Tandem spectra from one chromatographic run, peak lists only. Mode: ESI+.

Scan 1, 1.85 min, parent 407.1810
msms <- data.frame(mz = c(407.181, 361.325, 360.322, 220.934, 164.920, 90.977, 89.060, 82.945, 80.948, 70.051),
  intensity = c(594, 276, 999, 31, 44, 70, 29, 73, 200, 23))

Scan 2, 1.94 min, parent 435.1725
msms <- data.frame(mz = c(372.346, 328.320, 202.107, 149.023, 123.117, 120.089, 119.085, 90.977, 82.945, 80.948),
  intensity = c(67, 134, 34, 34, 35, 254, 999, 32, 38, 106))

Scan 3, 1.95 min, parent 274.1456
msms <- data.frame(mz = c(274.145, 198.114, 184.099, 182.092, 181.088, 180.080, 167.072, 166.065, 106.065, 90.977),
  intensity = c(999, 43, 38, 31, 188, 214, 160, 24, 57, 42))

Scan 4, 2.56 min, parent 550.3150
msms <- data.frame(mz = c(282.902, 237.163, 220.933, 135.080, 133.064, 120.089, 119.085, 90.977, 89.060, 80.948),
  intensity = c(44, 60, 28, 68, 110, 145, 999, 115, 47, 32))

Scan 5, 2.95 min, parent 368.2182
msms <- data.frame(mz = c(327.077, 313.179, 295.215, 250.937, 232.927, 205.122, 197.059, 107.967, 96.992, 90.977),
  intensity = c(999, 121, 120, 143, 110, 212, 228, 279, 136, 271))

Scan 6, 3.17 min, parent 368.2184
msms <- data.frame(mz = c(340.839, 327.077, 324.324, 250.937, 232.927, 197.059, 107.967, 96.993, 95.086, 90.977),
  intensity = c(55, 999, 53, 88, 130, 244, 279, 135, 57, 275))

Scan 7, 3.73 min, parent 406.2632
msms <- data.frame(mz = c(406.264, 361.325, 360.369, 360.322, 360.275, 250.937, 98.108, 90.977, 89.060, 80.948),
  intensity = c(121, 212, 17, 999, 13, 13, 36, 34, 32, 14))

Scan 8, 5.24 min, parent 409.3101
msms <- data.frame(mz = c(266.172, 250.177, 206.150, 178.120, 164.104, 150.088, 108.042, 94.026, 81.019, 80.948),
  intensity = c(152, 486, 105, 152, 129, 129, 99, 420, 999, 140))

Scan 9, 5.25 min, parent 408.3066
msms <- data.frame(mz = c(361.325, 267.176, 266.172, 250.177, 178.120, 164.104, 150.089, 136.073, 94.026, 81.019),
  intensity = c(302, 113, 141, 518, 127, 117, 135, 114, 438, 999))

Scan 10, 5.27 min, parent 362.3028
msms <- data.frame(mz = c(362.302, 291.231, 264.232, 164.920, 90.977, 89.060, 72.081, 71.086, 70.066, 69.034),
  intensity = c(951, 65, 217, 117, 48, 69, 999, 45, 38, 50))

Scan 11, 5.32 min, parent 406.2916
msms <- data.frame(mz = c(391.223, 390.221, 361.326, 360.322, 267.175, 266.172, 248.161, 90.977, 80.948, 69.969),
  intensity = c(12, 44, 196, 999, 32, 268, 94, 21, 11, 12))

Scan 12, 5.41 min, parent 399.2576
msms <- data.frame(mz = c(333.247, 313.272, 202.055, 179.039, 162.030, 161.029, 147.065, 129.054, 101.060, 71.086),
  intensity = c(44, 33, 54, 102, 115, 999, 35, 46, 32, 39))

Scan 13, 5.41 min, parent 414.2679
msms <- data.frame(mz = c(354.230, 336.220, 331.214, 327.219, 313.204, 301.140, 295.192, 189.015, 149.011, 119.085),
  intensity = c(46, 89, 467, 42, 999, 62, 137, 44, 48, 147))

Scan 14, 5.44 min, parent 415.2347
msms <- data.frame(mz = c(336.220, 332.218, 331.214, 327.219, 314.207, 313.204, 295.193, 178.019, 149.012, 119.085),
  intensity = c(54, 79, 494, 28, 133, 999, 125, 25, 44, 89))

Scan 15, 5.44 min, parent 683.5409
msms <- data.frame(mz = c(372.265, 371.263, 359.027, 353.265, 334.249, 333.247, 186.077, 185.076, 184.073, 86.097),
  intensity = c(201, 874, 43, 223, 42, 286, 165, 272, 999, 73))

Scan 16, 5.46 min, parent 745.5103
msms <- data.frame(mz = c(415.235, 387.240, 369.230, 354.230, 336.220, 332.218, 331.214, 314.207, 313.204, 295.193),
  intensity = c(139, 114, 186, 43, 69, 61, 485, 110, 999, 134))

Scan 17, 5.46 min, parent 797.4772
msms <- data.frame(mz = c(508.225, 468.206, 467.202, 449.192, 393.169, 331.214, 313.204, 269.995, 246.978, 228.975),
  intensity = c(51, 159, 999, 98, 68, 49, 105, 52, 218, 125))

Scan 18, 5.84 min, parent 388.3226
msms <- data.frame(mz = c(326.332, 325.328, 324.325, 133.085, 122.063, 115.086, 105.037, 90.977, 89.060, 80.948),
  intensity = c(25, 176, 999, 73, 257, 24, 321, 32, 102, 30))

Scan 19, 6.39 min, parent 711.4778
msms <- data.frame(mz = c(711.478, 683.483, 403.244, 348.221, 347.218, 319.222, 222.088, 212.163, 184.073, 79.054),
  intensity = c(991, 71, 241, 130, 999, 40, 59, 49, 534, 61))

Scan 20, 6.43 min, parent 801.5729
msms <- data.frame(mz = c(443.266, 415.271, 397.261, 364.250, 359.245, 355.250, 342.238, 341.235, 323.224, 69.034),
  intensity = c(83, 70, 121, 83, 259, 47, 135, 999, 216, 93))

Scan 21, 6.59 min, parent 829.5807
msms <- data.frame(mz = c(227.127, 220.177, 219.173, 189.111, 184.073, 125.095, 98.106, 89.060, 84.081, 80.948),
  intensity = c(50, 105, 999, 61, 135, 51, 91, 78, 28, 29))

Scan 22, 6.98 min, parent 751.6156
msms <- data.frame(mz = c(394.366, 369.354, 368.351, 311.293, 302.195, 202.106, 184.169, 162.075, 123.117, 102.091),
  intensity = c(71, 175, 999, 139, 138, 155, 279, 56, 107, 72))

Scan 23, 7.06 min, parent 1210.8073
msms <- data.frame(mz = c(563.225, 527.298, 471.236, 415.173, 260.171, 259.168, 221.116, 219.173, 217.158, 203.106),
  intensity = c(16, 17, 21, 42, 125, 999, 17, 56, 24, 105))

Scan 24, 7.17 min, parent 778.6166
msms <- data.frame(mz = c(778.616, 515.374, 514.372, 500.393, 496.361, 482.383, 236.148, 185.076, 184.073, 144.101),
  intensity = c(226, 59, 269, 227, 80, 112, 286, 169, 999, 67))

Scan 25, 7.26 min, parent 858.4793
msms <- data.frame(mz = c(428.252, 427.250, 279.088, 229.001, 135.080, 133.064, 129.054, 120.089, 119.085, 111.044),
  intensity = c(101, 370, 39, 64, 59, 66, 57, 56, 999, 50))

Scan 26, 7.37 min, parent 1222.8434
msms <- data.frame(mz = c(732.416, 731.415, 675.350, 620.287, 619.287, 564.229, 563.225, 259.168, 219.174, 98.105),
  intensity = c(146, 448, 467, 148, 440, 238, 999, 378, 832, 367))

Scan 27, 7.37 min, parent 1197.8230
msms <- data.frame(mz = c(733.418, 732.415, 677.356, 676.353, 620.291, 565.231, 564.229, 563.225, 220.177, 219.173),
  intensity = c(323, 333, 305, 383, 427, 530, 861, 522, 511, 999))

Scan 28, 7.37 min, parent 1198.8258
msms <- data.frame(mz = c(921.581, 733.418, 677.357, 621.294, 566.235, 565.232, 564.229, 563.225, 220.177, 219.173),
  intensity = c(575, 226, 239, 257, 206, 473, 468, 209, 383, 999))

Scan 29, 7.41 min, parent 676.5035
msms <- data.frame(mz = c(257.093, 219.174, 215.046, 205.122, 177.127, 164.115, 163.111, 149.059, 107.049, 83.049),
  intensity = c(196, 244, 176, 89, 122, 115, 999, 162, 283, 101))

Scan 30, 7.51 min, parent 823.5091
msms <- data.frame(mz = c(823.508, 712.387, 711.384, 600.261, 599.259, 549.344, 487.135, 202.107, 184.073, 79.044),
  intensity = c(999, 185, 554, 38, 169, 24, 27, 24, 40, 29))

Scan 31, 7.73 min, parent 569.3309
msms <- data.frame(mz = c(405.138, 339.055, 337.039, 325.076, 324.061, 323.060, 274.988, 272.972, 254.961, 240.982),
  intensity = c(436, 229, 186, 211, 182, 999, 175, 230, 621, 256))

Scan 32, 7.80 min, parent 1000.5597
msms <- data.frame(mz = c(405.138, 360.027, 359.027, 356.069, 355.068, 299.060, 285.008, 167.055, 119.085, 91.058),
  intensity = c(132, 161, 291, 130, 237, 243, 254, 160, 999, 380))

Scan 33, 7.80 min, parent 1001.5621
msms <- data.frame(mz = c(427.250, 405.138, 361.025, 359.027, 355.068, 299.060, 285.008, 167.055, 119.085, 91.058),
  intensity = c(102, 113, 93, 150, 117, 136, 129, 99, 999, 248))

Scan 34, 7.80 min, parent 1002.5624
msms <- data.frame(mz = c(361.025, 360.027, 359.027, 355.068, 299.060, 285.008, 167.055, 120.089, 119.085, 91.058),
  intensity = c(110, 82, 101, 74, 97, 82, 83, 172, 999, 228))

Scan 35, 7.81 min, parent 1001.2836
msms <- data.frame(mz = c(427.250, 361.025, 360.027, 359.027, 355.068, 299.060, 285.008, 167.055, 119.085, 91.058),
  intensity = c(119, 121, 107, 183, 146, 153, 155, 110, 999, 275))

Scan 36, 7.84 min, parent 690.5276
msms <- data.frame(mz = c(365.266, 352.283, 347.257, 292.234, 291.230, 235.168, 184.073, 165.127, 86.096, 69.094),
  intensity = c(82, 157, 88, 150, 999, 93, 920, 123, 54, 48))

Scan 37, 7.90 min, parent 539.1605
msms <- data.frame(mz = c(346.973, 311.293, 301.058, 300.061, 299.061, 284.294, 283.262, 256.262, 167.055, 91.058),
  intensity = c(145, 358, 620, 289, 425, 999, 784, 484, 411, 207))

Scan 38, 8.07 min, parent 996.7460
msms <- data.frame(mz = c(363.251, 347.256, 307.225, 292.234, 291.231, 290.218, 289.215, 261.220, 235.168, 165.127),
  intensity = c(173, 101, 222, 96, 736, 115, 999, 130, 42, 109))

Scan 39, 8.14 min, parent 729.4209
msms <- data.frame(mz = c(428.252, 427.250, 303.179, 297.063, 281.068, 265.073, 247.011, 229.001, 184.073, 104.107),
  intensity = c(252, 999, 182, 171, 135, 144, 114, 269, 200, 245))

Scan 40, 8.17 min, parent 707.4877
msms <- data.frame(mz = c(607.389, 551.326, 495.264, 439.202, 383.140, 367.302, 366.299, 116.070, 98.107, 55.030),
  intensity = c(68, 418, 999, 171, 16, 15, 78, 34, 19, 53))

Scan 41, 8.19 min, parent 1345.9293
msms <- data.frame(mz = c(609.395, 608.392, 607.388, 553.333, 552.330, 551.326, 497.270, 496.267, 495.264, 439.201),
  intensity = c(207, 363, 202, 422, 895, 618, 397, 999, 831, 121))

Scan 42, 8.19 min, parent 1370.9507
msms <- data.frame(mz = c(664.446, 663.453, 608.392, 607.389, 552.329, 551.326, 496.267, 495.264, 439.201),
  intensity = c(14, 98, 131, 444, 212, 995, 202, 999, 91))

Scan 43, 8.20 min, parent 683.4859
msms <- data.frame(mz = c(553.333, 552.327, 498.274, 497.271, 496.268, 495.265, 441.210, 440.204, 118.050, 98.108),
  intensity = c(404, 163, 67, 999, 770, 150, 147, 213, 238, 202))

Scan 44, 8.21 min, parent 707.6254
msms <- data.frame(mz = c(707.625, 607.389, 551.327, 495.264, 439.202, 383.137, 366.299, 116.071, 98.107, 55.030),
  intensity = c(26, 68, 431, 999, 173, 18, 84, 36, 25, 54))

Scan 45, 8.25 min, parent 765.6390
msms <- data.frame(mz = c(765.643, 501.396, 500.393, 483.386, 482.382, 236.148, 186.077, 185.076, 184.073, 144.101),
  intensity = c(226, 341, 999, 157, 511, 848, 130, 116, 253, 182))

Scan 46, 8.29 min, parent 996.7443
msms <- data.frame(mz = c(347.257, 307.225, 292.234, 291.231, 289.215, 261.220, 191.143, 165.127, 146.981, 99.080),
  intensity = c(131, 410, 129, 999, 448, 121, 76, 694, 64, 76))

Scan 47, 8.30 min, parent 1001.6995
msms <- data.frame(mz = c(1001.701, 694.471, 693.467, 665.472, 387.249, 348.221, 347.252, 347.218, 291.231, 77.053),
  intensity = c(313, 208, 666, 43, 43, 126, 38, 999, 141, 39))

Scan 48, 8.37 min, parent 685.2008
msms <- data.frame(mz = c(360.027, 359.027, 355.069, 299.061, 285.009, 239.094, 225.042, 167.055, 91.058, 73.047),
  intensity = c(334, 999, 185, 219, 247, 465, 331, 434, 800, 227))

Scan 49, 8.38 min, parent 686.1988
msms <- data.frame(mz = c(361.025, 360.027, 359.027, 299.060, 285.009, 239.094, 225.042, 167.055, 91.058, 73.047),
  intensity = c(400, 588, 722, 180, 218, 397, 305, 466, 999, 211))

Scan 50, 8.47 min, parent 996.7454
msms <- data.frame(mz = c(347.256, 307.226, 292.234, 291.231, 290.219, 289.215, 261.220, 235.168, 191.142, 165.127),
  intensity = c(97, 127, 136, 999, 61, 360, 77, 81, 56, 239))

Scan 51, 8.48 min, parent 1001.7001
msms <- data.frame(mz = c(1001.700, 983.688, 694.471, 693.467, 677.472, 675.457, 347.218, 329.207, 291.231, 289.215),
  intensity = c(486, 118, 316, 999, 131, 234, 375, 560, 473, 127))

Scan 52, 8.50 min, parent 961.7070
msms <- data.frame(mz = c(347.256, 292.234, 291.231, 290.218, 289.215, 261.220, 235.168, 191.142, 165.127, 109.065),
  intensity = c(80, 127, 999, 80, 628, 80, 117, 118, 292, 59))

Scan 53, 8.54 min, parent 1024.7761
msms <- data.frame(mz = c(347.257, 292.234, 291.230, 290.218, 289.215, 261.220, 235.168, 221.153, 191.142, 165.127),
  intensity = c(100, 136, 999, 76, 595, 63, 75, 105, 95, 218))

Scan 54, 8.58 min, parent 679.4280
msms <- data.frame(mz = c(512.245, 511.241, 456.181, 455.179, 400.119, 399.116, 259.072, 189.030, 115.086, 57.070),
  intensity = c(236, 999, 109, 563, 26, 140, 70, 31, 79, 42))

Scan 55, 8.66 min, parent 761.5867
msms <- data.frame(mz = c(361.025, 359.027, 301.058, 300.061, 299.060, 239.094, 184.073, 167.055, 91.057, 86.097),
  intensity = c(42, 46, 66, 59, 105, 46, 999, 102, 93, 55))

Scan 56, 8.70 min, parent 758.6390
msms <- data.frame(mz = c(359.027, 344.975, 300.061, 299.061, 239.094, 225.042, 167.055, 149.044, 91.058, 73.047),
  intensity = c(510, 194, 209, 999, 377, 212, 579, 147, 438, 233))

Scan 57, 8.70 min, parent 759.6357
msms <- data.frame(mz = c(360.028, 359.027, 344.975, 300.061, 299.061, 239.094, 225.042, 167.055, 91.058, 73.047),
  intensity = c(202, 487, 193, 352, 999, 412, 234, 668, 502, 305))

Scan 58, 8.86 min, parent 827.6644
msms <- data.frame(mz = c(257.093, 244.080, 243.077, 220.177, 219.173, 201.030, 184.073, 177.127, 163.111, 121.064),
  intensity = c(184, 58, 751, 76, 641, 999, 235, 433, 372, 156))

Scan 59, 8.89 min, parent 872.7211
msms <- data.frame(mz = c(351.134, 299.139, 257.093, 244.080, 243.077, 219.173, 201.030, 177.127, 163.111, 121.064),
  intensity = c(129, 79, 142, 83, 999, 681, 661, 229, 336, 91))

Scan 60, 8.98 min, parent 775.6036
msms <- data.frame(mz = c(775.605, 579.534, 519.364, 491.332, 197.078, 185.076, 184.073, 95.086, 86.097, 83.086),
  intensity = c(162, 39, 48, 52, 196, 57, 999, 48, 60, 34))

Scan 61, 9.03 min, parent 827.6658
msms <- data.frame(mz = c(257.093, 244.081, 243.077, 220.177, 219.174, 201.030, 184.073, 177.127, 163.111, 121.065),
  intensity = c(163, 61, 788, 69, 643, 999, 111, 459, 364, 164))

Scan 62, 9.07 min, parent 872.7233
msms <- data.frame(mz = c(351.135, 257.093, 244.081, 243.077, 222.112, 219.174, 201.030, 177.127, 163.111, 121.065),
  intensity = c(120, 117, 82, 999, 94, 631, 688, 234, 338, 80))

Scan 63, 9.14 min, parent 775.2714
msms <- data.frame(mz = c(301.058, 299.061, 241.091, 240.095, 239.094, 226.043, 225.042, 184.073, 167.055, 91.058),
  intensity = c(230, 361, 388, 363, 999, 226, 644, 363, 670, 294))

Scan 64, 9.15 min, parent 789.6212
msms <- data.frame(mz = c(789.619, 533.379, 505.348, 227.127, 211.093, 185.076, 184.073, 95.086, 86.097, 71.086),
  intensity = c(108, 72, 54, 51, 167, 122, 999, 49, 61, 34))

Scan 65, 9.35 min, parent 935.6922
msms <- data.frame(mz = c(347.257, 319.225, 292.234, 291.231, 264.203, 263.200, 235.168, 165.127, 137.096, 109.065),
  intensity = c(75, 33, 130, 999, 53, 457, 127, 179, 119, 56))

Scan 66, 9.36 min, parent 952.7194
msms <- data.frame(mz = c(347.257, 319.226, 292.234, 291.231, 264.203, 263.200, 235.168, 165.127, 137.096, 109.065),
  intensity = c(90, 42, 132, 999, 47, 449, 87, 119, 84, 32))

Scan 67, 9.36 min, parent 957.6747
msms <- data.frame(mz = c(957.675, 677.473, 650.445, 649.441, 347.257, 331.223, 319.225, 292.234, 291.231, 263.200),
  intensity = c(344, 291, 187, 587, 337, 133, 161, 130, 999, 563))

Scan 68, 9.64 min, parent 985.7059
msms <- data.frame(mz = c(985.706, 678.476, 677.473, 347.257, 331.223, 329.246, 292.234, 291.231, 235.168, 165.127),
  intensity = c(231, 205, 591, 319, 145, 102, 137, 999, 83, 122))

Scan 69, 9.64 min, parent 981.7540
msms <- data.frame(mz = c(347.256, 329.246, 299.060, 292.234, 291.231, 235.168, 167.055, 165.127, 109.065, 99.080),
  intensity = c(100, 34, 36, 220, 999, 98, 29, 142, 36, 28))

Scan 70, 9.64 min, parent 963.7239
msms <- data.frame(mz = c(347.256, 329.246, 292.234, 291.230, 235.168, 165.127, 109.065, 99.080, 95.086, 81.070),
  intensity = c(78, 30, 127, 999, 127, 192, 58, 30, 18, 25))

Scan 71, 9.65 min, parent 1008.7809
msms <- data.frame(mz = c(348.260, 347.256, 329.246, 292.234, 291.231, 235.168, 165.127, 109.065, 99.080, 81.070),
  intensity = c(16, 107, 33, 125, 999, 83, 120, 28, 21, 16))

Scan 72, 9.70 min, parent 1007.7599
msms <- data.frame(mz = c(347.256, 329.246, 291.230, 235.168, 165.127, 109.065, 99.080, 98.106, 95.086, 81.070),
  intensity = c(105, 33, 999, 86, 108, 28, 19, 13, 11, 13))

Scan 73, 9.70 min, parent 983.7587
msms <- data.frame(mz = c(348.260, 347.256, 293.237, 292.234, 291.230, 236.171, 235.168, 166.130, 165.127, 109.064),
  intensity = c(86, 93, 275, 838, 999, 74, 112, 82, 190, 58))

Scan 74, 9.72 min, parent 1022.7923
msms <- data.frame(mz = c(359.027, 347.256, 299.060, 292.234, 291.231, 239.094, 235.168, 167.055, 165.127, 91.058),
  intensity = c(48, 107, 75, 126, 999, 50, 84, 44, 118, 70))

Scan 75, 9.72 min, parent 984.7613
msms <- data.frame(mz = c(677.472, 655.493, 347.257, 331.223, 329.246, 293.237, 292.234, 291.231, 235.168, 165.127),
  intensity = c(639, 38, 306, 150, 95, 60, 128, 999, 87, 136))

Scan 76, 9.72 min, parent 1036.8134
msms <- data.frame(mz = c(359.027, 355.068, 299.060, 291.231, 285.009, 239.094, 225.042, 167.055, 91.057, 74.097),
  intensity = c(77, 38, 135, 123, 49, 103, 58, 87, 116, 999))

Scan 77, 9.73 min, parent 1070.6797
msms <- data.frame(mz = c(986.709, 985.706, 678.476, 677.472, 347.256, 331.223, 329.246, 292.234, 291.231, 107.967),
  intensity = c(359, 632, 318, 999, 285, 177, 92, 79, 658, 80))

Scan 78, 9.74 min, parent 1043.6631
msms <- data.frame(mz = c(986.709, 985.706, 678.476, 677.473, 347.257, 331.223, 329.246, 292.234, 291.231, 80.948),
  intensity = c(392, 684, 302, 999, 291, 161, 91, 86, 634, 751))

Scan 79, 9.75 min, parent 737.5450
msms <- data.frame(mz = c(500.393, 485.286, 482.383, 474.377, 472.360, 456.366, 454.350, 236.148, 144.102, 74.097),
  intensity = c(525, 88, 242, 238, 128, 116, 72, 575, 123, 999))

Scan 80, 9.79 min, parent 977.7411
msms <- data.frame(mz = c(347.256, 306.249, 305.246, 292.234, 291.231, 249.184, 235.168, 179.142, 165.127, 109.065),
  intensity = c(66, 111, 783, 126, 999, 79, 129, 77, 213, 55))

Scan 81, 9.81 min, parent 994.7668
msms <- data.frame(mz = c(361.272, 347.257, 306.250, 305.246, 292.234, 291.231, 249.184, 239.094, 235.168, 165.127),
  intensity = c(52, 88, 88, 629, 130, 999, 45, 45, 104, 141))

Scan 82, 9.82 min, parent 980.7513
msms <- data.frame(mz = c(347.257, 329.246, 306.249, 305.246, 299.060, 292.234, 291.230, 235.168, 165.127, 109.065),
  intensity = c(95, 32, 28, 38, 40, 171, 999, 100, 129, 32))

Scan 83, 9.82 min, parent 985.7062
msms <- data.frame(mz = c(985.706, 678.476, 677.472, 347.256, 331.223, 329.246, 292.234, 291.231, 235.168, 165.127),
  intensity = c(234, 199, 623, 316, 142, 85, 123, 999, 88, 128))

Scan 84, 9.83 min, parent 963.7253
msms <- data.frame(mz = c(347.257, 329.246, 292.234, 291.231, 235.168, 165.127, 109.065, 99.080, 95.086, 81.070),
  intensity = c(77, 27, 135, 999, 126, 181, 53, 29, 19, 23))

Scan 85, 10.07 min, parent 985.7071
msms <- data.frame(mz = c(985.706, 678.475, 677.473, 347.257, 331.223, 329.246, 292.234, 291.231, 235.169, 165.127),
  intensity = c(263, 206, 619, 323, 154, 89, 131, 999, 90, 117))

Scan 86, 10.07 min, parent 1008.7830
msms <- data.frame(mz = c(347.256, 320.266, 319.262, 306.249, 305.246, 292.234, 291.231, 235.168, 165.127, 95.086),
  intensity = c(120, 63, 342, 48, 51, 134, 999, 80, 168, 58))

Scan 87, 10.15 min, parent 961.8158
msms <- data.frame(mz = c(366.335, 341.323, 340.319, 291.231, 284.265, 283.262, 123.116, 102.091, 84.081, 81.070),
  intensity = c(59, 133, 999, 31, 24, 228, 123, 111, 33, 37))

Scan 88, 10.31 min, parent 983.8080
msms <- data.frame(mz = c(347.257, 329.246, 292.234, 291.231, 235.168, 165.127, 155.070, 95.086, 81.070, 69.034),
  intensity = c(145, 49, 219, 999, 82, 109, 56, 49, 49, 75))

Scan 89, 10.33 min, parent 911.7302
msms <- data.frame(mz = c(347.256, 292.234, 291.230, 235.168, 165.127, 109.101, 109.065, 95.086, 81.070, 71.086),
  intensity = c(90, 129, 999, 116, 168, 37, 49, 58, 47, 48))

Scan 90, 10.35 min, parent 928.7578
msms <- data.frame(mz = c(347.257, 292.234, 291.231, 235.168, 184.073, 165.127, 155.070, 95.086, 81.070, 69.034),
  intensity = c(123, 129, 999, 82, 241, 102, 46, 50, 37, 67))

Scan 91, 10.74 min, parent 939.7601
msms <- data.frame(mz = c(347.257, 329.246, 292.234, 291.231, 235.168, 165.127, 109.065, 95.086, 81.070, 71.086),
  intensity = c(91, 31, 122, 999, 115, 159, 46, 48, 39, 37))

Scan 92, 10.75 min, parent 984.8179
msms <- data.frame(mz = c(347.257, 329.246, 292.234, 291.231, 235.168, 185.076, 184.073, 165.127, 95.086, 86.097),
  intensity = c(138, 35, 141, 999, 81, 63, 529, 120, 43, 44))

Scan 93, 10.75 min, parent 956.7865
msms <- data.frame(mz = c(347.257, 329.246, 292.234, 291.231, 235.168, 184.073, 165.127, 95.086, 81.070, 71.086),
  intensity = c(114, 38, 129, 999, 78, 72, 106, 41, 30, 34))

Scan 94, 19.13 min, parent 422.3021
msms <- data.frame(mz = c(365.104, 226.951, 216.922, 172.140, 158.964, 149.018, 98.109, 90.977, 82.945, 80.948),
  intensity = c(155, 152, 161, 77, 802, 885, 123, 999, 453, 879))

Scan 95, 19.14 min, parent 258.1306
msms <- data.frame(mz = c(258.130, 172.066, 171.062, 167.073, 155.067, 147.065, 147.002, 129.054, 104.107, 101.060),
  intensity = c(187, 49, 999, 34, 342, 71, 36, 81, 283, 48))

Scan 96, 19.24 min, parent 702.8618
msms <- data.frame(mz = c(227.954, 226.951, 218.919, 216.922, 158.964, 149.018, 133.086, 106.951, 90.977, 89.060),
  intensity = c(30, 999, 14, 14, 357, 28, 18, 17, 189, 39))

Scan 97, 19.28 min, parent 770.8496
msms <- data.frame(mz = c(362.926, 288.921, 227.955, 226.951, 216.922, 158.964, 149.018, 106.951, 90.977, 69.034),
  intensity = c(19, 25, 25, 999, 22, 299, 31, 25, 179, 45))

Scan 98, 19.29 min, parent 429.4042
msms <- data.frame(mz = c(370.294, 359.027, 352.283, 226.951, 158.964, 158.081, 116.070, 90.977, 85.065, 70.066),
  intensity = c(91, 38, 44, 232, 999, 87, 204, 827, 37, 37))

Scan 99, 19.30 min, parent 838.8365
msms <- data.frame(mz = c(362.925, 294.938, 288.921, 242.925, 227.954, 226.951, 158.964, 149.018, 106.950, 90.977),
  intensity = c(60, 30, 25, 24, 25, 999, 187, 24, 25, 121))

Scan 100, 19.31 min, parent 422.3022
msms <- data.frame(mz = c(226.951, 218.919, 216.922, 158.964, 149.018, 133.086, 90.977, 89.060, 82.945, 80.948),
  intensity = c(111, 119, 211, 574, 529, 79, 999, 85, 299, 608))

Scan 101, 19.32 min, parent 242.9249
msms <- data.frame(mz = c(228.089, 215.081, 201.138, 177.956, 155.975, 107.967, 106.951, 90.977, 86.097, 72.081),
  intensity = c(66, 124, 65, 190, 45, 999, 553, 401, 44, 56))

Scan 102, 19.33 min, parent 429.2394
msms <- data.frame(mz = c(370.294, 352.283, 226.951, 158.964, 158.081, 129.102, 116.070, 91.058, 90.977, 70.066),
  intensity = c(99, 47, 249, 999, 96, 44, 218, 45, 874, 41))

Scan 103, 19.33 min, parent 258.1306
msms <- data.frame(mz = c(258.131, 184.073, 172.066, 171.062, 155.067, 125.000, 112.099, 105.110, 104.107, 86.097),
  intensity = c(69, 69, 19, 368, 127, 71, 17, 49, 999, 43))

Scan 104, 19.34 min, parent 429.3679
msms <- data.frame(mz = c(429.368, 370.294, 226.951, 158.964, 158.081, 129.102, 116.071, 91.058, 90.977, 85.065),
  intensity = c(121, 79, 240, 999, 70, 41, 149, 33, 802, 39))

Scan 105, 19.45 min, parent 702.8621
msms <- data.frame(mz = c(362.864, 294.874, 288.919, 227.954, 226.951, 158.964, 106.950, 90.977, 89.060, 68.925),
  intensity = c(20, 15, 15, 31, 999, 364, 14, 182, 18, 30))

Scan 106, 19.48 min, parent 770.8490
msms <- data.frame(mz = c(362.925, 362.864, 288.920, 227.954, 226.951, 158.964, 106.950, 90.977, 89.060, 69.034),
  intensity = c(21, 30, 24, 31, 999, 312, 40, 193, 29, 28))

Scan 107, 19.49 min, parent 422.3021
msms <- data.frame(mz = c(226.951, 218.920, 216.923, 164.919, 158.964, 149.018, 90.977, 89.060, 82.945, 80.948),
  intensity = c(121, 82, 182, 86, 566, 333, 999, 134, 332, 571))

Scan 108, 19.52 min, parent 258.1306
msms <- data.frame(mz = c(258.131, 184.073, 171.062, 155.067, 147.065, 129.054, 125.000, 105.110, 104.107, 86.097),
  intensity = c(49, 70, 295, 105, 17, 18, 72, 45, 999, 43))

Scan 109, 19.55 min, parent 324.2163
msms <- data.frame(mz = c(264.987, 254.898, 239.008, 204.922, 186.911, 180.892, 164.920, 135.080, 80.948, 68.956),
  intensity = c(297, 267, 159, 999, 982, 259, 140, 141, 207, 227))

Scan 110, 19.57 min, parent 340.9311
msms <- data.frame(mz = c(322.247, 215.052, 213.196, 204.956, 204.924, 186.911, 164.921, 91.058, 90.977, 89.060),
  intensity = c(50, 42, 41, 160, 57, 84, 126, 44, 999, 45))

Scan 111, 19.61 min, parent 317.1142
msms <- data.frame(mz = c(266.892, 250.915, 238.897, 220.987, 180.894, 164.919, 135.002, 134.018, 120.003, 90.977),
  intensity = c(910, 128, 157, 171, 999, 778, 173, 362, 200, 694))

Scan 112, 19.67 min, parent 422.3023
msms <- data.frame(mz = c(164.920, 158.964, 149.018, 133.085, 107.967, 98.105, 90.977, 89.060, 82.945, 80.948),
  intensity = c(394, 338, 159, 107, 111, 94, 999, 193, 203, 503))

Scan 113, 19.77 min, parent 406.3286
msms <- data.frame(mz = c(406.327, 361.326, 360.322, 220.933, 164.919, 107.967, 90.977, 89.060, 82.945, 80.948),
  intensity = c(179, 194, 999, 52, 329, 55, 591, 55, 54, 168))

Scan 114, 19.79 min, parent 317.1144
msms <- data.frame(mz = c(266.891, 250.915, 238.896, 220.988, 180.893, 164.919, 135.002, 134.018, 120.003, 90.977),
  intensity = c(860, 217, 146, 350, 306, 381, 291, 306, 224, 999))

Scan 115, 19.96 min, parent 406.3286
msms <- data.frame(mz = c(406.331, 361.327, 360.323, 176.962, 164.920, 107.967, 90.977, 89.060, 82.945, 80.948),
  intensity = c(116, 109, 605, 119, 258, 83, 999, 74, 60, 181))

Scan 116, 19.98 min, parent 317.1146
msms <- data.frame(mz = c(266.892, 250.915, 220.988, 202.978, 180.894, 164.920, 135.002, 134.019, 90.977, 80.948),
  intensity = c(540, 219, 320, 121, 122, 154, 194, 167, 999, 138))

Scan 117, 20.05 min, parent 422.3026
msms <- data.frame(mz = c(220.934, 176.961, 164.920, 133.085, 107.967, 98.106, 90.977, 89.060, 82.945, 80.948),
  intensity = c(32, 86, 180, 125, 227, 36, 999, 216, 87, 354))

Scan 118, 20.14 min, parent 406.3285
msms <- data.frame(mz = c(361.326, 360.322, 220.934, 176.962, 164.919, 107.967, 90.977, 89.060, 82.945, 80.948),
  intensity = c(83, 354, 80, 98, 178, 67, 999, 64, 23, 139))

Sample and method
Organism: Mus musculus
Instrument: Q Exactive Plus
Treatment: imidacloprid
Strain: Neuro-2a
Material: cells
Title: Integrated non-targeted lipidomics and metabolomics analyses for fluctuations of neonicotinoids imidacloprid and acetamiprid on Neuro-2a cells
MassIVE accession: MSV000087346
